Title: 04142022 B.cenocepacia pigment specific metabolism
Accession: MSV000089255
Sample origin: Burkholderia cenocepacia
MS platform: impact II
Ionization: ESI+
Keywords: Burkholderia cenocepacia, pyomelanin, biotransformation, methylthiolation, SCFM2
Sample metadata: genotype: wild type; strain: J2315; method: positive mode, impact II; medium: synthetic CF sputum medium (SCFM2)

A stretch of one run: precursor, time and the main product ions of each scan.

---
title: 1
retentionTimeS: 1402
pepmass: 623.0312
mz: [331.9547,393.9706,413.9782,415.9728,455.9878,475.9965,477.9897,540.0063,558.0168,623.0322]
i: [242,460,261,195,272,285,434,801,335,999]

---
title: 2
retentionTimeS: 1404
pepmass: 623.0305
mz: [331.9546,393.9716,413.9770,415.9739,455.9871,475.9950,477.9887,540.0061,558.0174,623.0310]
i: [280,456,277,221,232,307,441,731,253,999]

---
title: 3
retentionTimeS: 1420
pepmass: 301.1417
mz: [113.9629,141.9584,149.0225,245.1279,256.2628,279.1589,282.2791,283.2827,284.2935,301.1402]
i: [215,286,235,162,156,470,999,192,150,975]

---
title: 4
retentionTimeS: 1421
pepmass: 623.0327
mz: [289.9438,331.9540,393.9697,413.9771,455.9878,475.9947,477.9891,540.0063,558.0164,623.0322]
i: [171,209,429,264,271,329,539,696,294,999]

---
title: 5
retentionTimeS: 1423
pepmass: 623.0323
mz: [331.9543,351.9612,393.9719,413.9787,455.9897,475.9946,477.9904,540.0072,558.0173,623.0333]
i: [283,194,386,197,268,268,442,729,276,999]

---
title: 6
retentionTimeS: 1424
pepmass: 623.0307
mz: [331.9543,393.9702,413.9771,415.9746,455.9876,475.9947,477.9895,540.0067,558.0178,623.0319]
i: [223,416,296,197,303,309,480,748,251,999]

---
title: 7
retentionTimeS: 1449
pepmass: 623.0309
mz: [331.9532,393.9701,413.9762,415.9738,455.9875,475.9939,477.9896,540.0065,558.0159,623.0316]
i: [225,393,230,190,243,241,371,657,270,999]

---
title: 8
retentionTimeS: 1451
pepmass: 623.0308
mz: [331.9537,351.9586,393.9712,413.9763,455.9893,475.9961,477.9896,540.0072,558.0173,623.0325]
i: [181,201,447,238,305,294,439,750,244,999]

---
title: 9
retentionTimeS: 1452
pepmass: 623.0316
mz: [289.9437,331.9546,393.9724,413.9770,455.9865,475.9949,477.9904,540.0065,558.0174,623.0323]
i: [197,292,393,343,332,331,481,818,311,999]

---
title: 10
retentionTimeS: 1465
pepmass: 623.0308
mz: [331.9536,393.9711,413.9771,415.9713,455.9857,475.9948,477.9886,540.0069,558.0170,623.0309]
i: [183,318,177,189,192,229,288,684,234,999]

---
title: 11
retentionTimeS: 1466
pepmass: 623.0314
mz: [331.9537,351.9607,393.9714,413.9783,455.9875,475.9937,477.9891,540.0069,558.0150,623.0314]
i: [321,194,266,251,255,250,449,708,192,999]
